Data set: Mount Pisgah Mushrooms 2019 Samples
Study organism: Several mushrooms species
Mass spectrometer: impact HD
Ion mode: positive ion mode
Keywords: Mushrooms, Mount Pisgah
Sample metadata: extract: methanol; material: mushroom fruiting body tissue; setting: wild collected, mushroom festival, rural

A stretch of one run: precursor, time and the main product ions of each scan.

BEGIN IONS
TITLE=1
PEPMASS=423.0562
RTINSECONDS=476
421.2201 11
367.1005 10
366.1029 12
365.0970 100
221.0396 7
203.0336 16
184.9612 11
176.0444 8
168.9875 5
162.0297 5
123.0140 6
80.9192 11
END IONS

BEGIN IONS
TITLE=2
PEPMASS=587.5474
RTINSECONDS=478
587.5472 100
585.5219 2
585.4437 6
474.3010 4
365.0990 12
341.0078 2
311.1329 3
291.1502 2
247.1870 3
211.0979 2
184.9614 4
133.0606 2
123.0910 2
123.0153 3
END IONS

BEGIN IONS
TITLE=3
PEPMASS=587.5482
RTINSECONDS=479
587.5474 100
585.4647 3
585.3472 3
585.3043 3
573.3964 2
365.0986 21
248.0747 3
247.1903 5
200.9574 5
184.9578 3
176.0410 3
133.0615 5
END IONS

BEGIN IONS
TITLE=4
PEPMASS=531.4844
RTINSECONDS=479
531.4841 100
529.4022 10
366.0982 8
365.0960 100
361.1228 4
295.1748 5
203.0349 12
200.9337 4
192.9905 4
184.9610 7
176.0429 6
123.0163 4
END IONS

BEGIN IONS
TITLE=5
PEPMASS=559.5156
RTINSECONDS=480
559.5144 100
557.5010 4
557.4331 11
369.1827 3
366.1064 3
365.0958 17
362.9655 4
242.9190 4
218.0582 7
184.9583 8
181.0690 7
176.0450 5
133.0627 4
132.9659 3
END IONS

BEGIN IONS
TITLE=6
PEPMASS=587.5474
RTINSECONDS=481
587.5490 100
585.4479 3
459.3231 3
367.1225 4
366.0997 3
365.0966 11
242.9233 3
203.0369 3
184.9588 6
178.9732 3
175.0139 2
165.0678 3
109.0736 2
89.0313 5
END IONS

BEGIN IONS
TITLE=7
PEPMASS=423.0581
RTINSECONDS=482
421.3137 8
421.2534 9
421.2149 13
420.2725 6
366.1016 9
365.0967 100
241.0132 5
203.0363 12
200.9565 8
184.9623 14
175.0360 5
162.0238 5
80.9174 11
END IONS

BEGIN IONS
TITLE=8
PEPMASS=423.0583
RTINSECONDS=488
421.2290 5
421.1821 5
366.0977 8
365.0957 100
221.0422 5
209.0607 5
203.0327 14
200.9540 7
184.9605 16
176.0109 5
175.0112 5
158.9418 7
132.9601 5
80.9176 5
END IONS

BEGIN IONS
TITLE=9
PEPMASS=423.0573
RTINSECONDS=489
421.2144 12
421.1695 6
420.2690 11
367.0950 11
366.1010 8
365.1819 9
365.0970 100
363.1424 6
203.0328 18
195.0807 6
184.9581 18
176.0433 8
162.0303 5
80.9175 9
END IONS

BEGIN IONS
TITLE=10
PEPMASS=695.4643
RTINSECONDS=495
695.4676 65
693.4908 10
640.4964 16
639.4942 40
599.5019 16
598.4875 38
597.4849 97
577.5117 20
576.5041 29
575.5047 100
239.2197 12
120.9406 35
95.0570 11
80.9169 20
END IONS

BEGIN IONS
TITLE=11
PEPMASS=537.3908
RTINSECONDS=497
537.3920 100
369.1958 6
366.0948 3
365.0977 13
311.2854 4
284.2781 3
283.2682 9
282.2674 10
281.2793 5
256.2525 6
203.0342 3
193.0646 4
192.9837 3
119.0595 3
END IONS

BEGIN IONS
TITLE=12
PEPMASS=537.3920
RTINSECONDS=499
537.3919 100
366.0999 2
365.0924 5
299.2928 3
295.1737 3
283.2515 2
282.2646 14
247.0808 2
200.9561 3
193.0588 2
184.9580 3
184.8678 2
175.0143 2
109.0735 2
END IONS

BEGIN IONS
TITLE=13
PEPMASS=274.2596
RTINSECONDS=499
274.2604 100
256.2499 27
254.2318 11
231.1065 7
218.0897 6
191.0653 7
190.0665 6
155.0630 7
117.0403 5
106.0589 7
100.0480 7
91.0249 7
END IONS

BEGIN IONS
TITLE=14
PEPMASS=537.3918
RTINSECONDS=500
537.3926 100
366.1015 3
365.0927 4
311.2855 2
299.2908 2
283.2687 4
282.2672 11
281.2812 2
256.2503 2
200.9560 2
192.9908 2
184.9597 3
162.0259 2
123.0146 2
END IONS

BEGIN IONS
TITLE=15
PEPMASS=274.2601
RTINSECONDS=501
274.2595 100
256.2505 18
231.1191 6
230.1276 6
205.0557 5
191.0681 9
184.9539 7
106.0582 5
105.0414 5
102.0640 8
88.0453 5
86.0308 5
END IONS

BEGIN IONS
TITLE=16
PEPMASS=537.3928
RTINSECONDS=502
537.3942 100
535.3195 3
369.1985 4
366.1059 5
365.0981 10
362.9554 3
311.2855 3
299.2937 8
283.2708 6
282.2662 24
256.2482 5
242.9249 3
184.9577 6
176.0436 6
END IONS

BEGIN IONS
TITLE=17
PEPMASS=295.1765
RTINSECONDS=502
295.1743 100
293.1581 13
254.2693 12
254.1305 5
237.0963 5
221.0948 7
END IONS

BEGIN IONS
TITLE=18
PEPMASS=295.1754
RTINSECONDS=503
295.1745 100
293.1609 17
254.2682 15
237.0865 5
179.0468 5
END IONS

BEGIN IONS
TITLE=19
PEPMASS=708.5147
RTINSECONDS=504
665.4597 7
664.4612 36
663.4551 66
609.3977 12
608.3940 47
607.3903 100
553.3398 9
552.3297 32
551.3264 100
496.2649 25
495.2623 77
439.2006 9
437.1872 8
365.0968 24
END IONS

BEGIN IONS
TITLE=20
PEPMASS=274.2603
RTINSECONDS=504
274.2598 100
256.2505 14
254.2352 6
230.1258 10
213.1036 5
191.0675 5
117.0437 7
106.0567 8
90.9528 5
88.0466 13
END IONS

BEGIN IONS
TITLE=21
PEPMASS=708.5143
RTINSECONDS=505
665.4641 11
664.4595 43
663.4557 77
609.3967 12
608.3950 50
607.3898 100
553.3329 7
552.3326 39
551.3272 97
496.2667 24
495.2637 81
440.1987 4
439.1988 10
365.0972 11
END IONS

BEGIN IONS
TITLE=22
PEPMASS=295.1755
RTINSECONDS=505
295.1742 100
293.1587 16
254.2724 13
215.9862 4
END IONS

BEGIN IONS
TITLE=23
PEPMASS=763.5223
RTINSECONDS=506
761.6116 30
760.6168 33
760.5001 4
575.5048 5
500.3853 2
499.3722 5
498.3771 16
481.3670 4
365.0982 9
236.1307 4
197.0598 3
104.0786 3
102.0454 7
101.0423 100
END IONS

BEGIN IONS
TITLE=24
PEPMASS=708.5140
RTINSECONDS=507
665.4600 8
664.4589 42
663.4541 75
609.4042 9
608.3942 43
607.3911 94
553.3372 7
552.3306 41
551.3267 100
497.2685 6
496.2659 24
495.2619 81
439.1961 13
365.0948 8
END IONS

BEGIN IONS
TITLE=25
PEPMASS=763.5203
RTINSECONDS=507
761.6197 14
760.6107 18
575.5021 4
500.3864 2
499.3810 5
498.3789 12
480.3701 3
423.0568 3
365.0953 9
236.1311 4
133.9954 3
104.0795 9
102.0989 5
101.0426 100
END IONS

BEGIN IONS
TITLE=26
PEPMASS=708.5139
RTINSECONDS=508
665.4614 8
664.4570 37
663.4530 77
609.3978 11
608.3939 47
607.3895 96
553.3314 8
552.3293 38
551.3261 100
497.2701 5
496.2656 26
495.2617 75
439.1979 12
365.0965 4
END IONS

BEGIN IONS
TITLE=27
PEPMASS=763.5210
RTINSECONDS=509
761.6169 11
761.4943 3
760.6125 24
607.3884 3
575.5047 3
551.3228 3
499.3757 4
498.3754 9
365.0949 5
184.9618 2
104.0785 6
102.0460 7
101.0428 100
97.0481 3
END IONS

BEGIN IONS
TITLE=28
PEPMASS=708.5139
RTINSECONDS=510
665.4617 9
664.4581 35
663.4547 63
609.3950 10
608.3944 42
607.3908 89
553.3328 6
552.3300 38
551.3271 100
497.2668 4
496.2657 25
495.2620 72
440.2022 4
439.1974 11
END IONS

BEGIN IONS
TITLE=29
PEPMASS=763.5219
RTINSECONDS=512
761.6122 14
760.6133 25
760.4885 2
663.4546 2
607.3901 2
576.5104 2
575.5070 2
499.3785 4
498.3783 9
365.0955 4
236.1340 3
104.0791 3
102.0455 11
101.0427 100
END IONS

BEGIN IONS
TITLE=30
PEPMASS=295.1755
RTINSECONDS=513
295.1744 100
293.1580 16
254.2713 15
213.0981 4
179.0458 6
151.0899 5
109.0740 7
90.9484 8
END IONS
